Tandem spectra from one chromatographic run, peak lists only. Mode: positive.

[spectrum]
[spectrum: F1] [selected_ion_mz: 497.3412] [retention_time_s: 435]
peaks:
{87.050, 37}
{89.064, 99}
{133.089, 118}
{177.117, 73}
{184.077, 49}
{277.111, 51}
{494.330, 131}
{494.833, 107}
{495.299, 45}
{495.334, 37}
{497.339, 999}

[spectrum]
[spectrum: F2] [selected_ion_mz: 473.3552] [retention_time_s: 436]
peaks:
{85.105, 28}
{89.063, 34}
{133.089, 29}
{318.217, 29}
{473.360, 999}

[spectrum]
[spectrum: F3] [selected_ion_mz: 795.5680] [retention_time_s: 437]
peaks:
{133.089, 13}
{177.118, 8}
{184.078, 7}
{794.012, 6}
{795.568, 999}

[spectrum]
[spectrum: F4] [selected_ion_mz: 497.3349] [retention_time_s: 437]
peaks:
{89.063, 93}
{133.089, 64}
{149.105, 47}
{177.118, 82}
{337.121, 60}
{494.323, 197}
{494.831, 189}
{495.337, 67}
{497.337, 999}

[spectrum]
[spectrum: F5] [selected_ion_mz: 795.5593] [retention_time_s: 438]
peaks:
{89.062, 7}
{133.086, 10}
{184.077, 6}
{479.271, 5}
{792.600, 8}
{795.559, 999}

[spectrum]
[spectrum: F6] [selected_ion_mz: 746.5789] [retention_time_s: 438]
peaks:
{85.104, 177}
{89.062, 587}
{99.120, 148}
{117.093, 165}
{131.073, 110}
{133.089, 999}
{175.098, 81}
{177.115, 811}
{183.213, 97}
{184.076, 101}
{221.142, 123}
{309.203, 78}
{315.294, 153}
{353.229, 79}
{547.344, 78}
{729.549, 423}
{730.551, 174}
{746.581, 866}

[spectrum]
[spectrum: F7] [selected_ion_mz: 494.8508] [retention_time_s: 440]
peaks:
{89.059, 828}
{133.088, 999}
{177.115, 514}
{221.144, 322}
{289.169, 554}
{333.200, 526}
{409.186, 375}
{492.303, 322}

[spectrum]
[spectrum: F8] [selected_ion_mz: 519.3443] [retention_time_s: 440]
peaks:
{89.061, 55}
{133.086, 64}
{144.079, 39}
{166.092, 48}
{177.116, 48}
{333.189, 36}
{516.333, 151}
{516.836, 86}
{517.381, 836}
{519.344, 999}

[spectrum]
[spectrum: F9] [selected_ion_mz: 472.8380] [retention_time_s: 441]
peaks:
{89.061, 651}
{133.088, 999}
{144.081, 274}
{177.115, 308}
{215.029, 206}
{277.102, 189}
{303.112, 225}

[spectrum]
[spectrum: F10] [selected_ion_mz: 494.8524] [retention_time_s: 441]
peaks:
{89.060, 324}
{133.087, 999}
{177.113, 250}
{333.201, 220}
{419.242, 245}
{492.302, 383}
{493.325, 266}

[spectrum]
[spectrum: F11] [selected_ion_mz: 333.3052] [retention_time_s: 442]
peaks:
{105.035, 219}
{149.062, 999}
{150.064, 60}
{197.016, 30}
{215.024, 31}

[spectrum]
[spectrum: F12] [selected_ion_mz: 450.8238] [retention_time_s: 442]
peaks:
{85.102, 511}
{89.062, 457}
{133.088, 999}
{149.062, 364}
{163.115, 386}
{177.118, 515}
{215.024, 515}
{233.079, 377}
{285.068, 368}
{407.064, 426}
{428.279, 524}

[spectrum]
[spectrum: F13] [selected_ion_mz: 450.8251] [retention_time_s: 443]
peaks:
{80.057, 397}
{89.061, 999}
{133.086, 591}
{144.080, 386}
{177.115, 494}
{197.016, 353}
{205.094, 364}
{207.058, 375}
{215.028, 368}
{407.070, 476}

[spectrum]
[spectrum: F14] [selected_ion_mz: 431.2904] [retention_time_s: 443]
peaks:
{89.062, 38}
{105.036, 45}
{109.105, 21}
{133.089, 30}
{149.061, 34}
{197.020, 31}
{215.027, 27}
{274.177, 23}
{309.288, 43}
{310.292, 27}
{311.294, 21}
{428.279, 115}
{428.777, 87}
{429.327, 999}
{431.290, 178}

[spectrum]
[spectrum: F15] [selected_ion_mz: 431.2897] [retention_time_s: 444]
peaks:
{89.061, 58}
{133.089, 44}
{149.063, 37}
{177.117, 29}
{179.003, 32}
{215.028, 52}
{218.104, 40}
{251.082, 40}
{274.185, 43}
{277.100, 37}
{309.285, 53}
{406.263, 32}
{407.064, 30}
{428.279, 193}
{428.780, 177}
{429.326, 999}
{431.290, 209}

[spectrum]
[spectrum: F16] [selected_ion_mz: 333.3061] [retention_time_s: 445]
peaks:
{89.061, 33}
{105.036, 373}
{149.062, 999}
{150.065, 101}
{197.015, 52}
{215.026, 69}
{240.274, 39}

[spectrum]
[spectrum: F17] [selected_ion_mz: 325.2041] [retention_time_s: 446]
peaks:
{179.003, 48}
{197.012, 71}
{215.024, 66}
{269.142, 102}
{325.204, 999}

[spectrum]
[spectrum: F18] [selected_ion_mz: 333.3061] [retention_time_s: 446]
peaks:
{91.056, 62}
{105.034, 403}
{149.062, 999}
{150.066, 167}
{197.015, 96}
{215.026, 116}
{240.273, 52}

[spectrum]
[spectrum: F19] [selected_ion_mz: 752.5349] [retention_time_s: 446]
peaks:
{751.384, 16}
{751.532, 999}
{752.537, 375}

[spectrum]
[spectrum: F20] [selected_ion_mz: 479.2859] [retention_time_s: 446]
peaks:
{71.089, 51}
{89.061, 164}
{133.088, 247}
{137.001, 603}
{175.020, 51}
{177.115, 76}
{191.013, 175}
{200.999, 138}
{219.008, 999}
{220.012, 50}
{237.019, 110}
{275.070, 116}
{283.182, 80}
{293.082, 117}
{349.151, 107}
{407.062, 94}
{476.313, 74}
{477.324, 82}

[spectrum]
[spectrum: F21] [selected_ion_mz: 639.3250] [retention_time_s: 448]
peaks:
{89.062, 45}
{133.088, 52}
{177.116, 21}
{325.204, 999}
{326.208, 179}
{327.208, 21}
{337.110, 807}
{338.114, 141}
{339.116, 22}
{636.433, 34}

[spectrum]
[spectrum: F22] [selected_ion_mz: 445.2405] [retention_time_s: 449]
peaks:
{177.032, 47}
{179.071, 236}
{180.074, 22}
{197.082, 23}
{259.038, 166}
{277.049, 32}
{287.107, 43}
{315.103, 219}
{316.106, 33}
{333.114, 151}
{343.171, 65}
{345.184, 24}
{371.166, 48}
{389.177, 298}
{390.180, 59}
{443.342, 999}
{445.240, 694}

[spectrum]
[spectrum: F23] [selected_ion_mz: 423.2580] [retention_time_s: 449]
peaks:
{134.986, 98}
{152.997, 441}
{162.981, 333}
{180.992, 999}
{181.996, 49}
{199.003, 172}
{237.056, 47}

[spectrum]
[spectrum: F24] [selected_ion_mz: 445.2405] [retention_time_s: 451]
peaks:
{179.070, 101}
{259.038, 85}
{287.108, 23}
{315.102, 92}
{333.113, 63}
{343.171, 23}
{371.164, 20}
{389.176, 141}
{390.181, 25}
{443.342, 999}
{445.240, 272}

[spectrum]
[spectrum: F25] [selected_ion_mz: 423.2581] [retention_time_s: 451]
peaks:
{134.986, 94}
{152.997, 430}
{162.981, 329}
{180.992, 999}
{181.997, 47}
{199.003, 149}
{237.056, 40}

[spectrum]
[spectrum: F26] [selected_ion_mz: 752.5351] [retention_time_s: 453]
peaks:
{750.455, 16}
{752.535, 999}

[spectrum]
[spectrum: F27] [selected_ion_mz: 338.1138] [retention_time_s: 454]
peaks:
{145.015, 232}
{167.021, 198}
{233.071, 407}
{249.126, 237}
{251.086, 501}
{277.104, 224}
{338.112, 999}

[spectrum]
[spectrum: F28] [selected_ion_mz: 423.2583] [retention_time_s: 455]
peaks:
{89.062, 51}
{105.037, 34}
{106.989, 31}
{133.086, 60}
{134.986, 116}
{149.014, 38}
{152.997, 539}
{162.982, 329}
{163.985, 28}
{180.992, 999}
{181.995, 35}
{199.004, 186}
{237.049, 38}

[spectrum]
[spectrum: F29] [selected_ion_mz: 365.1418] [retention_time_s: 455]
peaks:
{98.977, 73}
{105.034, 111}
{116.987, 55}
{145.105, 55}
{158.998, 86}
{177.009, 114}
{243.101, 57}
{365.142, 999}

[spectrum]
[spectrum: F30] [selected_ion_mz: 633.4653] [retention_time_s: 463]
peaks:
{261.119, 41}
{337.114, 69}
{630.247, 135}
{631.261, 76}
{633.466, 999}

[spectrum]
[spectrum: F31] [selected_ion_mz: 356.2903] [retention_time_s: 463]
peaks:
{105.034, 298}
{163.077, 268}
{197.013, 134}
{356.290, 999}

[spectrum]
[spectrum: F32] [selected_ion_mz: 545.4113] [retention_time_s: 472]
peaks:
{233.083, 69}
{337.077, 48}
{337.109, 269}
{338.117, 38}
{545.410, 999}

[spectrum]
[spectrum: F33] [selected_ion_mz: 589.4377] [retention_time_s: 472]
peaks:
{177.131, 72}
{337.103, 75}
{409.353, 55}
{589.440, 999}

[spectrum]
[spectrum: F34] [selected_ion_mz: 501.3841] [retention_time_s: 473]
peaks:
{154.086, 28}
{501.384, 999}

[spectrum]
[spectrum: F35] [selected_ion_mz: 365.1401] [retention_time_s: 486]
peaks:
{105.035, 54}
{243.102, 115}
{365.141, 999}

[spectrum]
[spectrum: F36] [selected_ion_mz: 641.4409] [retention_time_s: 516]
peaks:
{117.090, 54}
{157.102, 39}
{283.266, 62}
{297.281, 40}
{337.107, 63}
{365.146, 43}
{621.425, 40}
{639.401, 39}
{641.442, 999}

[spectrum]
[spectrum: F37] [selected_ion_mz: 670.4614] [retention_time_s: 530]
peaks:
{175.135, 36}
{186.121, 43}
{337.107, 54}
{447.295, 48}
{563.381, 40}
{670.462, 999}

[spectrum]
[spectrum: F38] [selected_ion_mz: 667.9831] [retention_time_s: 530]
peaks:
{117.090, 537}
{175.132, 397}
{262.251, 245}
{313.203, 292}
{337.107, 999}
{338.113, 242}
{447.291, 574}
{621.420, 350}

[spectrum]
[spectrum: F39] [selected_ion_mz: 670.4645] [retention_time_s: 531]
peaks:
{175.133, 33}
{337.107, 88}
{365.143, 46}
{389.248, 27}
{670.463, 999}

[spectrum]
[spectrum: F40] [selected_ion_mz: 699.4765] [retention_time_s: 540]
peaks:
{117.086, 47}
{184.073, 291}
{233.182, 32}
{337.108, 57}
{447.293, 70}
{505.335, 40}
{699.480, 999}

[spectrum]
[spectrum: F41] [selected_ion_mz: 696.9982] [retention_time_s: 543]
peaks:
{115.078, 530}
{117.090, 999}
{313.200, 598}
{337.104, 586}
{389.253, 475}
{505.345, 481}
{563.390, 647}
{621.427, 777}
{679.492, 635}
{693.468, 530}
{694.458, 721}

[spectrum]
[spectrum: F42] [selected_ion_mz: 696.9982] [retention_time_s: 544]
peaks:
{115.076, 280}
{175.134, 292}
{233.172, 318}
{337.105, 999}
{389.255, 302}
{563.389, 331}
{694.464, 447}

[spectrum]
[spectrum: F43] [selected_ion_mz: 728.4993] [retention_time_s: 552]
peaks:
{175.134, 55}
{337.108, 75}
{389.253, 42}
{447.293, 49}
{679.470, 45}
{725.496, 398}
{725.837, 614}
{726.170, 421}
{726.513, 186}
{726.836, 50}
{728.500, 999}

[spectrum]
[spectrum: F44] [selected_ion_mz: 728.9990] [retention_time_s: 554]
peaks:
{117.093, 42}
{157.110, 27}
{337.102, 41}
{339.290, 41}
{389.248, 32}
{447.293, 53}
{505.334, 33}
{563.376, 54}
{621.422, 33}
{679.464, 32}
{725.500, 206}
{725.756, 28}
{725.834, 360}
{726.171, 141}
{726.502, 162}
{726.842, 54}
{727.491, 48}
{729.000, 999}

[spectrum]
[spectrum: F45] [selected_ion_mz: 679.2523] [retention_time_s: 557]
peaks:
{184.074, 36}
{337.106, 503}
{338.107, 99}
{365.136, 999}
{366.139, 266}
{367.145, 26}

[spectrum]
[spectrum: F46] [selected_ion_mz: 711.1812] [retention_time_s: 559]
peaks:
{87.045, 111}
{108.086, 188}
{117.090, 216}
{137.106, 94}
{157.122, 102}
{175.131, 86}
{233.175, 109}
{250.250, 116}
{262.252, 999}
{263.255, 89}
{337.103, 239}
{365.136, 553}
{366.141, 332}
{367.141, 81}
{504.476, 91}
{516.477, 268}
{534.484, 149}
{707.498, 73}

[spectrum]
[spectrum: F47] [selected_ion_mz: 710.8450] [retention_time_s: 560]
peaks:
{87.044, 86}
{108.085, 178}
{117.090, 359}
{157.123, 148}
{175.132, 90}
{233.177, 92}
{250.251, 164}
{262.252, 507}
{280.266, 82}
{337.103, 247}
{338.107, 117}
{365.133, 999}
{366.141, 375}
{367.147, 79}
{447.298, 92}
{516.486, 138}
{621.420, 77}
{707.505, 66}

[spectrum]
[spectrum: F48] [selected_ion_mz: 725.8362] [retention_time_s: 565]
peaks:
{99.081, 60}
{117.091, 78}
{337.106, 54}
{380.248, 70}
{438.291, 129}
{438.792, 62}
{447.289, 43}
{467.312, 44}
{496.331, 42}
{497.824, 40}
{505.336, 79}
{506.332, 42}
{525.349, 49}
{525.848, 40}
{583.393, 48}
{621.411, 40}
{679.458, 75}
{725.835, 999}

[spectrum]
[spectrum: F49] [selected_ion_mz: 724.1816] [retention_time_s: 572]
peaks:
{175.134, 799}
{233.178, 458}
{273.185, 537}
{313.201, 712}
{337.103, 541}
{380.248, 529}
{389.252, 624}
{409.267, 454}
{438.289, 978}
{447.288, 591}
{467.307, 978}
{496.336, 761}
{496.837, 912}
{505.331, 999}
{525.357, 616}
{563.377, 953}
{583.384, 483}
{621.422, 500}

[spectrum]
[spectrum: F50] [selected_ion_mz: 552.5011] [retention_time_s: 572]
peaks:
{262.252, 55}
{263.241, 94}
{266.245, 44}
{280.264, 394}
{281.263, 110}
{298.272, 81}
{298.347, 47}
{337.110, 51}
{550.630, 999}

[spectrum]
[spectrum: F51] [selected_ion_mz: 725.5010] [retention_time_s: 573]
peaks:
{117.092, 139}
{157.104, 97}
{175.131, 70}
{233.170, 73}
{389.249, 107}
{409.271, 112}
{409.769, 75}
{438.289, 152}
{438.793, 82}
{447.288, 70}
{467.309, 119}
{505.335, 66}
{525.852, 84}
{583.898, 56}
{621.424, 96}
{679.465, 88}
{680.468, 65}
{725.499, 999}

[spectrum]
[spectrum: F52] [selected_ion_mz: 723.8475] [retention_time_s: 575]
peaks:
{115.076, 665}
{117.091, 799}
{184.074, 496}
{215.144, 437}
{380.244, 924}
{389.248, 917}
{409.267, 932}
{438.288, 909}
{438.786, 519}
{447.293, 806}
{467.312, 802}
{467.811, 751}
{487.331, 452}
{496.827, 602}
{554.377, 472}
{563.375, 598}
{621.423, 999}
{679.462, 543}

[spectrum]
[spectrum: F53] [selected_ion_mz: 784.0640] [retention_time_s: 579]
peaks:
{117.089, 51}
{157.103, 49}
{157.122, 38}
{175.133, 52}
{184.073, 999}
{233.174, 45}
{260.236, 27}
{337.107, 57}
{365.135, 24}
{389.251, 77}
{447.291, 53}
{448.308, 24}
{505.330, 57}
{563.375, 67}
{621.417, 37}
{679.461, 49}
{725.834, 31}
{737.504, 39}

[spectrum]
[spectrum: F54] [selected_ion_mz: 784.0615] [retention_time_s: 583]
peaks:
{115.077, 25}
{117.090, 41}
{175.134, 32}
{184.073, 999}
{185.076, 41}
{215.149, 24}
{233.175, 30}
{337.102, 67}
{387.233, 23}
{389.251, 28}
{447.294, 51}
{505.329, 31}
{563.383, 27}
{621.421, 34}
{679.463, 27}
{726.160, 26}
{737.505, 38}
{782.554, 24}

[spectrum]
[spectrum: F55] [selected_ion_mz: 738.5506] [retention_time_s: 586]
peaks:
{87.045, 6}
{184.070, 6}
{337.105, 10}
{484.323, 8}
{735.510, 7}
{738.549, 999}

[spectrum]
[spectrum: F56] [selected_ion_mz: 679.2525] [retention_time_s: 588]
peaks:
{337.104, 555}
{338.109, 93}
{339.111, 21}
{365.135, 999}
{366.139, 209}
{367.141, 29}

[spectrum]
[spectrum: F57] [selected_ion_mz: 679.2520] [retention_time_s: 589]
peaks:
{337.104, 500}
{338.107, 91}
{365.136, 999}
{366.138, 213}
{367.142, 44}

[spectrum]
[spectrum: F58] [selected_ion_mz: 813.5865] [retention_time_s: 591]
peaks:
{117.091, 683}
{157.104, 311}
{157.121, 574}
{175.134, 384}
{184.073, 999}
{186.124, 749}
{215.145, 387}
{233.173, 375}
{337.102, 606}
{389.252, 868}
{447.292, 926}
{505.335, 685}
{563.373, 659}
{621.421, 732}
{652.583, 279}
{679.457, 326}
{737.507, 435}
{795.543, 426}

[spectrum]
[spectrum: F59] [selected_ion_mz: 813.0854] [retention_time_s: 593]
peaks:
{115.075, 383}
{117.090, 447}
{157.102, 363}
{157.122, 349}
{175.132, 419}
{184.073, 999}
{186.125, 448}
{215.146, 325}
{337.107, 318}
{389.247, 486}
{447.294, 765}
{505.333, 681}
{563.371, 703}
{621.415, 590}
{634.579, 457}
{679.463, 474}
{737.503, 404}
{795.547, 347}

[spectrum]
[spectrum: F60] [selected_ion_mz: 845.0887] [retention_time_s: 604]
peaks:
{117.090, 50}
{157.102, 50}
{175.135, 30}
{186.124, 44}
{215.143, 33}
{233.175, 45}
{389.253, 84}
{447.289, 69}
{505.337, 45}
{563.373, 49}
{621.420, 79}
{679.463, 75}
{680.466, 35}
{737.498, 41}
{738.495, 36}
{795.554, 32}
{843.581, 146}
{845.087, 999}

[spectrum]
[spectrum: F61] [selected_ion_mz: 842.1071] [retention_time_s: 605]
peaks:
{99.082, 353}
{117.091, 999}
{157.106, 373}
{175.132, 745}
{186.122, 636}
{233.173, 399}
{389.249, 435}
{447.294, 663}
{505.336, 566}
{561.346, 272}
{563.374, 685}
{564.377, 466}
{621.414, 430}
{622.433, 266}
{679.461, 540}
{680.464, 266}
{737.505, 701}
{795.539, 404}

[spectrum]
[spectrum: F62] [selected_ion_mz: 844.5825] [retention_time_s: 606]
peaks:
{115.076, 36}
{117.091, 62}
{157.102, 31}
{157.121, 30}
{215.145, 26}
{233.175, 42}
{389.250, 78}
{447.292, 55}
{503.320, 25}
{505.338, 69}
{506.339, 26}
{563.378, 54}
{621.416, 50}
{622.421, 28}
{679.462, 67}
{737.518, 40}
{795.544, 29}
{844.583, 999}

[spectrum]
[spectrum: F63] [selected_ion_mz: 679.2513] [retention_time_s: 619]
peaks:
{280.264, 25}
{337.104, 537}
{338.110, 85}
{365.136, 999}
{366.139, 245}
{367.142, 22}

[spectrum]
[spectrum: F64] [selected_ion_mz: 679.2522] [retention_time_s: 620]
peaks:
{337.104, 480}
{338.104, 107}
{365.135, 999}
{366.139, 223}
{367.140, 31}
{664.629, 43}

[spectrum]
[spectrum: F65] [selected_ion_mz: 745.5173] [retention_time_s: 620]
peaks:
{157.122, 109}
{175.132, 122}
{236.237, 171}
{264.269, 313}
{380.247, 157}
{389.248, 134}
{409.267, 180}
{438.288, 184}
{447.292, 189}
{467.314, 204}
{496.329, 150}
{505.336, 121}
{525.352, 143}
{546.527, 216}
{563.374, 105}
{564.533, 136}
{737.502, 168}
{745.517, 999}

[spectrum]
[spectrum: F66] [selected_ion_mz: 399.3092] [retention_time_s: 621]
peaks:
{163.073, 55}
{396.420, 201}
{397.288, 57}
{397.426, 204}
{399.308, 999}

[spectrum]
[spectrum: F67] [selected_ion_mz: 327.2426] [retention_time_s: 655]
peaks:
{115.964, 235}
{116.971, 378}
{215.889, 240}
{220.868, 201}
{228.895, 507}
{230.889, 208}
{233.900, 999}
{235.895, 481}
{238.878, 443}
{240.873, 270}
{243.884, 185}
{251.910, 500}
{253.906, 175}
{256.889, 358}
{258.884, 169}
{261.894, 482}
{263.891, 194}
{279.903, 240}

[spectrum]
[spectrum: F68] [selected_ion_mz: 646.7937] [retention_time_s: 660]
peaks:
{133.974, 123}
{156.992, 123}
{213.931, 227}
{215.925, 105}
{231.939, 164}
{233.937, 133}
{254.958, 141}
{256.956, 99}
{337.105, 999}
{389.254, 170}
{409.268, 109}
{447.292, 151}
{467.312, 118}
{467.811, 81}
{505.336, 206}
{525.350, 141}
{563.384, 137}
{622.428, 87}

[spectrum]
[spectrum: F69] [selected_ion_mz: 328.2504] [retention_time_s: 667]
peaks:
{115.964, 373}
{116.971, 461}
{149.060, 344}
{210.885, 254}
{215.889, 236}
{220.867, 300}
{222.865, 214}
{228.894, 473}
{230.890, 273}
{233.901, 999}
{235.895, 625}
{238.879, 543}
{240.874, 411}
{246.906, 270}
{251.909, 485}
{256.890, 447}
{261.894, 571}
{263.889, 371}

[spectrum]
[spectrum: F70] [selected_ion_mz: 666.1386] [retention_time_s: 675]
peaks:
{117.091, 888}
{157.103, 539}
{157.122, 632}
{175.133, 999}
{331.202, 561}
{380.247, 641}
{389.255, 712}
{409.268, 888}
{409.772, 521}
{438.286, 778}
{447.290, 774}
{467.299, 455}
{467.814, 548}
{496.335, 508}
{505.338, 610}
{525.850, 433}
{563.379, 694}
{621.421, 809}

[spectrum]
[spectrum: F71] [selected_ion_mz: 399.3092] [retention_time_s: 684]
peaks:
{115.963, 139}
{133.976, 77}
{399.308, 999}

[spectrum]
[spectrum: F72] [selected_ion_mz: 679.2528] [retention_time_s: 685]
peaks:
{337.105, 431}
{338.109, 87}
{365.136, 999}
{366.139, 191}
{551.333, 27}

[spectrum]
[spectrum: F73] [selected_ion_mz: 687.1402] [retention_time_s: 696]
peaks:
{115.073, 43}
{117.090, 63}
{157.103, 51}
{186.126, 53}
{351.228, 46}
{380.244, 47}
{389.252, 59}
{409.263, 42}
{447.291, 60}
{467.309, 49}
{496.338, 63}
{496.829, 43}
{505.333, 82}
{525.353, 56}
{563.376, 51}
{621.418, 54}
{679.467, 62}
{687.140, 999}

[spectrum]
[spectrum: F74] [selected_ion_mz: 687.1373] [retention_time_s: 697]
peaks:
{175.128, 40}
{351.228, 36}
{371.242, 36}
{380.248, 39}
{389.250, 51}
{409.268, 67}
{438.291, 51}
{447.295, 64}
{467.309, 46}
{467.814, 54}
{496.330, 56}
{505.341, 71}
{525.854, 59}
{563.377, 75}
{621.421, 63}
{679.463, 84}
{685.435, 65}
{687.139, 999}

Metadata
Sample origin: Homo sapiens
Instrument: maXis
Preparation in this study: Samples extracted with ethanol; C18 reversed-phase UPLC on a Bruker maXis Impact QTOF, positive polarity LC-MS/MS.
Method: C18 RP-UPLC maXis Impact positive mode
Clinical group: healthy late preterm infant
Material: feces
Accession: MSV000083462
